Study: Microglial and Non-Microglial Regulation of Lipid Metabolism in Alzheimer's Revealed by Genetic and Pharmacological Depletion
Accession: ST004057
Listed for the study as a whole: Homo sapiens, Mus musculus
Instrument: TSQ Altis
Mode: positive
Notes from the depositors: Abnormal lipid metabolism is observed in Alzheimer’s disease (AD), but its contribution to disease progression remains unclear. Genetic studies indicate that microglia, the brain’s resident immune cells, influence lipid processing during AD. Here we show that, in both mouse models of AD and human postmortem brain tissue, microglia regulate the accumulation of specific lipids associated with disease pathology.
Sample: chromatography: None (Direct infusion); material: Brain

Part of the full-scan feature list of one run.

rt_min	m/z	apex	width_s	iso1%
0.03	953.7	3.5e5	6	-
0.09	915.7	3.1e5	3	-
0.11	914.0	3.7e5	6	-
0.11	640.9	3.3e5	10	-
0.13	666.8	3.2e5	5	-
0.13	608.8	3.5e5	8	-
0.13	989.2	3.2e5	9	-
0.13	955.0	3.0e5	8	-
0.15	923.9	3.5e5	3	-
0.15	956.9	3.4e5	4	87
0.15	958.8	3.1e5	3	-
0.16	516.5	2.6e5	3	-
0.17	683.8	3.3e5	7	-
0.18	623.5	3.4e5	6	-
0.18	623.1	3.8e5	8	-
0.18	947.1	3.3e5	8	-
0.18	987.4	3.1e5	12	-
0.19	972.9	3.3e5	14	-
0.19	505.8	2.6e5	3	-
0.20	965.7	3.3e5	3	-
0.20	919.0	3.1e5	5	-
0.22	966.5	3.7e5	17	-
0.22	727.8	3.0e5	5	-
0.23	512.5	3.4e5	3	-
0.24	619.8	3.2e5	6	-
0.25	674.7	3.8e5	2	-
0.25	511.7	3.6e5	5	-
0.25	885.1	3.6e5	6	-
0.25	637.7	3.2e5	12	-
0.26	521.9	3.6e5	16	-
0.26	986.7	2.9e5	13	-
0.28	914.1	3.7e5	4	-
0.28	507.9	3.6e5	10	-
0.28	520.8	3.5e5	5	-
0.28	703.0	3.3e5	4	-
0.28	528.6	3.3e5	2	-
0.28	666.5	3.4e5	13	-
0.28	623.4	3.3e5	23	-
0.29	957.8	3.1e5	4	-
0.29	993.7	2.7e5	6	-
0.31	981.8	3.1e5	4	-
0.32	652.8	3.7e5	4	-
0.32	746.9	3.4e5	3	-
0.32	931.6	3.1e5	7	-
0.33	887.1	2.6e5	6	-
0.33	621.9	3.8e5	4	-
0.33	526.9	3.7e5	13	-
0.33	965.6	2.9e5	3	-
0.34	989.0	3.5e5	6	-
0.34	581.5	3.5e5	10	-
0.34	590.8	3.3e5	3	-
0.35	607.9	3.5e5	10	-
0.36	715.3	3.7e5	5	-
0.36	975.1	3.2e5	5	-
0.37	929.5	3.8e5	12	-
0.38	875.8	3.3e5	9	-
0.38	665.6	3.7e5	6	-
0.38	622.8	2.9e5	5	-
0.39	901.1	3.5e5	5	-
0.39	922.7	3.0e5	5	-
0.39	527.8	2.8e5	40	-
0.40	672.2	3.7e5	4	-
0.40	956.0	3.5e5	7	-
0.41	944.1	3.3e5	8	-
0.41	716.7	2.7e5	7	-
0.42	964.9	3.7e5	7	-
0.42	961.5	3.6e5	17	-
0.42	631.9	3.4e5	8	-
0.42	985.2	3.3e5	11	-
0.42	991.0	3.3e5	7	-
0.43	559.9	3.0e5	6	-
0.43	623.8	2.8e5	5	-
0.43	994.9	3.1e5	8	-
0.43	877.9	3.0e5	4	-
0.43	668.0	2.8e5	11	-
0.45	717.6	3.8e5	10	-
0.45	541.0	3.6e5	17	-
0.46	563.8	3.4e5	7	-
0.46	978.1	3.1e5	6	-
0.46	508.0	2.3e5	6	-
0.47	648.5	3.7e5	6	-
0.47	640.2	3.6e5	5	-
0.47	929.3	3.5e5	14	-
0.47	581.7	3.0e5	7	-
0.48	650.9	3.7e5	5	-
0.48	980.1	3.6e5	10	-
0.48	519.8	3.0e5	7	-
0.49	871.7	3.4e5	12	-
0.49	605.6	3.2e5	4	-
0.49	987.8	2.8e5	3	-
0.49	715.7	3.6e5	8	-
0.49	621.9	3.0e5	10	-
0.50	514.3	3.5e5	20	-
0.50	988.7	3.4e5	7	-
0.50	562.0	3.2e5	4	-
0.50	917.9	2.7e5	9	-
0.51	845.7	3.4e5	5	-
0.51	643.8	3.2e5	6	-
0.51	672.2	3.1e5	6	-
0.51	919.8	2.6e5	5	-
